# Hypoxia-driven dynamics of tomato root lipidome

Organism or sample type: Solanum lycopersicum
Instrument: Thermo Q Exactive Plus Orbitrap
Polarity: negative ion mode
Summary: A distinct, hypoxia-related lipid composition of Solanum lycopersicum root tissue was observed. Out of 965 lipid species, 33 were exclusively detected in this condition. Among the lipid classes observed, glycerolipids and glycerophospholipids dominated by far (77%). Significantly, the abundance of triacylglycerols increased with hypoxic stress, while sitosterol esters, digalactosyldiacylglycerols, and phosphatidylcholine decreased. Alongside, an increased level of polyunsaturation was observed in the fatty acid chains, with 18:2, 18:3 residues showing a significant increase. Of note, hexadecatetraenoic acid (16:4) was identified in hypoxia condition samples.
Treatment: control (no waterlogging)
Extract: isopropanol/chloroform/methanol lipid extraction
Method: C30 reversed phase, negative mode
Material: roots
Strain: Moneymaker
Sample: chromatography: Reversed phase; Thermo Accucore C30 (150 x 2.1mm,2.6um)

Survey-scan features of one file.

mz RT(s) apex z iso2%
664.626 1370 1.7e5 1 -
810.557 1370 1.4e5 1 26
898.655 1372 6.4e5 1 15
437.206 1372 2.7e5 1 -
916.711 1372 2.0e5 1 22
700.602 1372 7.9e4 - -
727.622 1372 6.4e4 - -
822.615 1372 6.3e4 - -
343.853 1372 5.9e4 - -
495.479 1372 5.9e4 - -
115.924 1374 1.3e5 - -
869.652 1375 7.7e4 1 -
158.968 1377 1.5e5 - -
116.924 1377 8.0e4 - -
130.928 1378 3.4e5 - -
881.652 1378 3.3e5 1 18
228.906 1378 1.8e5 - -
728.643 1378 1.1e5 1 -
842.620 1378 7.0e4 - -
796.628 1378 6.1e4 - -
115.961 1380 1.3e5 - -
159.041 1380 1.2e5 - -
116.969 1380 8.5e4 - -
127.039 1380 8.3e4 - -
338.858 1380 8.0e4 - -
144.929 1380 6.4e4 - -
101.932 1382 6.3e5 - -
117.918 1382 5.5e5 - -
145.050 1382 3.5e5 - -
116.924 1382 1.1e5 - -
765.625 1382 1.1e5 - -
214.909 1382 8.9e4 - -
180.973 1382 8.5e4 - -
242.906 1382 6.0e4 - -
114.933 1383 6.3e5 - -
200.858 1383 4.9e5 - -
259.901 1383 2.1e5 - -
112.945 1383 1.7e5 - -
261.914 1383 1.6e5 - -
218.878 1383 1.6e5 - -
199.851 1383 1.5e5 - -
256.907 1383 1.2e5 - -
115.915 1383 1.2e5 - -
884.638 1383 1.1e5 1 -
274.896 1383 8.2e4 - -
236.930 1383 7.4e4 - -
212.849 1383 6.9e4 - -
158.892 1383 6.6e4 - -
332.856 1383 6.5e4 - -
201.859 1385 1.3e5 - -
303.899 1385 1.2e5 - -
808.629 1386 1.1e5 - -
248.960 1386 9.2e4 - -
854.619 1386 7.7e4 1 -
416.228 1386 6.3e4 - -
112.997 1386 5.9e4 - -
740.642 1388 1.5e5 1 -
800.619 1388 1.3e5 1 -
313.079 1388 6.4e4 - -
239.060 1390 1.0e5 - -
165.040 1390 6.2e4 - -
101.634 1391 9.4e4 - -
231.932 1395 2.9e5 - -
112.980 1395 2.4e5 - -
990.751 1395 6.7e4 1 -
193.931 1395 6.3e4 - -
146.922 1398 3.7e5 1 -
113.023 1398 2.9e5 - -
989.730 1398 6.9e4 - -
371.224 1399 1.3e5 - -
158.981 1402 1.5e5 - -
826.632 1402 9.3e4 1 -
900.714 1402 8.7e4 1 -
895.668 1402 8.4e4 1 -
113.024 1402 7.8e4 - -
299.919 1402 6.7e4 - -
115.961 1402 6.1e4 - -
144.928 1402 6.0e4 - -
159.041 1402 5.9e4 - -
117.918 1404 5.7e5 - -
219.878 1404 2.5e5 - -
112.945 1404 2.2e5 - -
585.526 1404 1.3e5 1 -
158.909 1404 1.2e5 - -
158.892 1404 7.6e4 - -
694.636 1406 1.8e5 1 -
115.879 1406 1.5e5 - -
157.900 1406 1.3e5 - -
116.886 1406 8.7e4 - -
144.866 1406 7.2e4 - -
294.950 1406 6.6e4 - -
233.930 1406 6.4e4 - -
114.933 1407 6.5e5 - -
200.858 1407 6.3e5 - -
176.912 1407 3.8e5 - -
213.910 1407 2.8e5 1 -
220.877 1407 2.5e5 - -
336.856 1407 2.5e5 1 32
216.879 1407 2.3e5 - -
259.901 1407 2.2e5 - -
134.921 1407 2.1e5 - -
136.891 1407 1.8e5 1 -
199.850 1407 1.6e5 - -
158.968 1407 1.5e5 - -
160.892 1407 1.5e5 - -
333.856 1407 1.4e5 - -
201.858 1407 1.4e5 - -
384.263 1407 1.4e5 - -
184.889 1407 1.3e5 - -
256.906 1407 1.3e5 - -
115.915 1407 1.3e5 - -
334.855 1407 1.3e5 - -
119.923 1407 1.2e5 - -
187.888 1407 1.2e5 - -
303.899 1407 1.1e5 - -
158.969 1407 1.1e5 - -
330.857 1407 1.0e5 - -
335.856 1407 9.2e4 - -
930.726 1407 8.9e4 - -
931.729 1407 8.9e4 - -
116.924 1407 8.5e4 - -
189.888 1407 8.1e4 - -
332.855 1407 7.5e4 - -
198.864 1407 6.1e4 - -
144.916 1407 6.1e4 - -
226.978 1409 6.4e5 1 -
142.928 1409 5.3e5 - -
222.878 1409 3.7e5 - -
113.023 1409 2.8e5 - -
117.924 1409 2.0e5 - -
190.888 1409 1.6e5 - -
115.959 1409 1.5e5 - -
115.924 1409 1.5e5 - -
353.213 1409 1.4e5 - -
194.929 1409 1.3e5 - -
116.967 1409 9.9e4 - -
116.932 1409 9.7e4 - -
127.039 1409 7.7e4 - -
135.894 1409 7.6e4 - -
260.899 1409 7.3e4 - -
724.647 1410 3.4e5 1 -
138.019 1410 3.0e5 - -
838.632 1410 2.9e5 1 20
792.635 1410 7.2e4 - -
112.998 1410 6.5e4 - -
100.945 1410 6.4e4 - -
112.998 1419 6.8e4 - -
952.739 1419 6.3e4 1 -
884.672 1420 1.5e5 - -
883.668 1421 2.9e5 - -
898.700 1421 1.6e5 1 26
112.998 1422 6.4e4 - -
975.564 1424 1.6e5 1 28
894.621 1425 8.4e4 1 -
974.565 1425 7.4e4 - -
112.998 1427 7.1e4 - -
117.918 1428 3.0e5 - -
712.647 1430 5.3e5 1 12
146.922 1430 4.2e5 - -
112.980 1430 1.8e5 - -
134.921 1430 1.4e5 - -
637.557 1430 1.3e5 1 -
383.260 1431 4.8e5 1 -
597.189 1431 2.8e5 1 -
643.179 1431 2.7e5 1 24
415.224 1431 2.1e5 - -
780.634 1431 1.3e5 1 -
158.969 1431 1.2e5 - -
158.981 1431 1.2e5 - -
433.369 1431 1.2e5 - -
158.911 1431 9.1e4 - -
127.039 1431 8.9e4 - -
173.925 1431 6.9e4 - -
699.594 1431 6.4e4 - -
509.494 1431 6.3e4 - -
138.019 1433 3.0e5 - -
128.927 1433 1.6e5 - -
115.878 1433 1.0e5 - -
912.671 1433 9.7e4 1 -
116.932 1433 7.6e4 - -
146.938 1433 6.4e4 - -
186.887 1433 5.9e4 - -
117.918 1435 4.9e5 - -
145.050 1435 3.5e5 1 -
165.978 1435 3.2e5 1 12
145.930 1435 3.0e5 - -
136.891 1435 2.4e5 - -
112.946 1435 2.1e5 - -
353.213 1435 1.6e5 - -
115.880 1435 1.2e5 - -
187.888 1435 1.1e5 - -
158.909 1435 1.0e5 - -
407.169 1435 9.9e4 - -
201.859 1435 9.5e4 - -
115.923 1435 7.9e4 - -
116.034 1435 7.3e4 - -
116.887 1435 6.9e4 - -
116.931 1435 6.9e4 - -
160.935 1435 6.9e4 - -
134.046 1435 6.3e4 - -
100.945 1435 6.1e4 - -
192.890 1435 6.0e4 - -
144.866 1435 6.0e4 - -
160.973 1436 5.3e5 - -
340.237 1436 5.3e5 - -
437.206 1436 2.4e5 - -
112.945 1436 2.2e5 - -
117.924 1436 1.5e5 - -
102.931 1436 1.5e5 - -
371.224 1436 1.3e5 - -
212.849 1436 7.9e4 - -
116.886 1436 7.7e4 - -
210.848 1436 6.9e4 - -
233.930 1436 6.9e4 - -
101.932 1438 5.4e5 - -
142.928 1438 4.8e5 - -
100.925 1438 4.5e5 1 -
792.634 1438 4.5e5 1 -
838.624 1438 3.4e5 1 16
130.928 1438 3.0e5 - -
131.914 1438 2.3e5 - -
220.877 1438 2.0e5 - -
336.856 1438 1.6e5 - -
224.880 1438 1.5e5 - -
160.892 1438 1.2e5 - -
101.923 1438 1.2e5 - -
119.923 1438 1.2e5 - -
115.924 1438 1.1e5 - -
135.894 1438 9.3e4 - -
483.196 1438 8.4e4 - -
236.930 1438 7.5e4 - -
114.933 1439 5.6e5 - -
189.920 1439 3.5e5 - -
113.023 1439 3.0e5 - -
160.917 1439 3.0e5 - -
112.981 1439 2.3e5 - -
134.921 1439 1.7e5 - -
157.900 1439 1.5e5 - -
158.968 1439 1.3e5 - -
176.913 1439 1.2e5 - -
196.921 1439 1.2e5 - -
159.039 1439 1.0e5 - -
127.039 1439 9.8e4 - -
845.652 1439 9.7e4 - -
180.973 1439 9.4e4 - -
160.990 1439 9.0e4 - -
101.940 1439 8.8e4 - -
161.893 1439 8.2e4 - -
299.919 1439 7.5e4 - -
112.991 1439 6.8e4 - -
257.909 1439 6.6e4 - -
144.916 1439 6.3e4 - -
111.007 1439 6.1e4 - -
133.922 1441 6.0e5 1 -
200.858 1441 4.7e5 - -
222.878 1441 3.5e5 - -
219.878 1441 2.2e5 - -
551.199 1441 2.1e5 1 -
342.855 1441 1.8e5 - -
158.981 1441 1.2e5 - -
333.856 1441 1.2e5 - -
148.938 1441 1.1e5 - -
184.889 1441 1.1e5 - -
583.137 1441 8.9e4 1 -
343.853 1441 8.8e4 - -
112.998 1441 7.6e4 - -
438.209 1441 7.3e4 - -
222.031 1441 7.3e4 - -
180.883 1441 7.2e4 - -
332.856 1441 6.9e4 - -
677.552 1441 6.9e4 - -
159.978 1443 5.8e5 - -
213.910 1443 2.7e5 - -
259.901 1443 2.0e5 - -
118.935 1443 1.6e5 - -
218.878 1443 1.3e5 - -
221.878 1443 1.3e5 - -
188.887 1443 1.3e5 - -
334.855 1443 1.1e5 - -
145.926 1443 1.0e5 - -
237.081 1443 1.0e5 - -
256.906 1443 1.0e5 - -
335.856 1443 9.5e4 - -
303.899 1443 9.0e4 - -
214.909 1443 8.4e4 - -
158.892 1443 8.2e4 - -
319.873 1443 8.1e4 - -
338.858 1443 7.9e4 - -
116.923 1443 6.3e4 - -
189.888 1443 6.3e4 - -
112.980 1444 2.4e5 - -
216.879 1444 2.0e5 - -
112.988 1444 1.9e5 - -
210.916 1444 1.4e5 - -
199.851 1444 1.3e5 - -
330.857 1444 1.1e5 - -
118.932 1444 9.7e4 - -
115.941 1444 8.5e4 - -
290.866 1444 8.3e4 - -
332.827 1444 7.1e4 - -
274.896 1444 6.2e4 - -
341.858 1446 1.9e5 - -
162.893 1446 1.8e5 - -
248.961 1446 1.6e5 - -
190.888 1446 1.5e5 - -
156.894 1446 1.2e5 - -
106.917 1446 1.1e5 - -
146.927 1446 1.0e5 - -
164.895 1446 7.7e4 - -
294.950 1446 6.9e4 - -
198.864 1446 6.5e4 - -
102.932 1446 6.2e4 - -
822.645 1448 1.2e5 1 -
159.893 1448 1.1e5 - -
193.028 1448 7.4e4 - -
416.228 1448 6.2e4 - -
239.060 1448 6.1e4 - -
928.702 1449 3.8e5 1 23
754.657 1449 3.1e5 1 18
868.635 1449 8.6e4 1 -
127.039 1449 7.7e4 - -
341.240 1449 7.2e4 - -
912.716 1454 6.4e4 1 23
983.733 1456 1.6e5 1 24
840.649 1459 2.9e5 1 20
991.746 1461 1.6e5 1 20
726.663 1462 2.6e5 1 -
341.240 1462 7.8e4 - -
158.983 1464 7.7e4 - -
115.924 1464 7.1e4 - -
156.980 1466 6.7e5 - -
258.901 1466 4.1e5 - -
852.649 1466 3.9e5 1 15
220.877 1466 2.2e5 - -
145.930 1466 2.1e5 - -
112.946 1466 2.1e5 - -
643.179 1466 2.0e5 - -
162.893 1466 1.8e5 - -
213.910 1466 1.7e5 - -
131.914 1466 1.6e5 - -
224.880 1466 1.3e5 - -
160.892 1466 1.3e5 - -
157.900 1466 1.2e5 - -
127.039 1466 9.5e4 - -
259.901 1466 9.1e4 - -
333.856 1466 8.2e4 - -
599.541 1466 7.6e4 1 -
115.880 1466 7.1e4 - -
189.888 1466 6.0e4 - -
134.893 1467 5.0e5 - -
118.923 1467 4.3e5 - -
117.918 1467 3.1e5 - -
138.019 1467 3.1e5 - -
222.878 1467 2.8e5 - -
112.980 1467 2.3e5 - -
219.878 1467 2.1e5 - -
200.858 1467 1.9e5 - -
190.888 1467 1.5e5 - -
911.684 1467 1.3e5 1 -
221.878 1467 1.3e5 - -
102.931 1467 1.2e5 - -
134.921 1467 1.2e5 - -
336.856 1467 1.1e5 - -
159.893 1467 1.1e5 - -
218.878 1467 1.1e5 - -
187.888 1467 9.5e4 - -
158.968 1467 9.0e4 - -
210.916 1467 8.8e4 - -
158.981 1467 8.1e4 - -
115.915 1467 7.6e4 - -
164.895 1467 6.8e4 - -
144.959 1467 6.0e4 - -
113.023 1469 3.2e5 - -
738.663 1469 1.7e5 - -
216.879 1469 1.5e5 - -
916.702 1469 1.5e5 1 -
188.887 1469 9.9e4 - -
112.998 1469 9.5e4 - -
158.969 1469 8.3e4 - -
115.959 1469 8.1e4 - -
159.039 1469 7.7e4 - -
206.850 1469 7.0e4 - -
135.894 1469 6.4e4 - -
115.923 1469 6.3e4 - -
158.892 1469 5.9e4 - -
146.923 1470 4.6e5 - -
663.573 1470 2.4e5 1 -
212.849 1470 1.2e5 - -
193.931 1470 7.7e4 - -
136.891 1472 1.5e5 - -
209.849 1472 7.7e4 - -
383.260 1474 5.2e5 1 -
156.894 1474 8.8e4 - -
127.039 1474 7.7e4 - -
210.848 1474 7.7e4 - -
793.657 1475 1.5e5 1 -
839.663 1475 9.3e4 - -
115.915 1475 7.2e4 - -
989.579 1475 6.1e4 - -
885.684 1477 8.5e4 - -
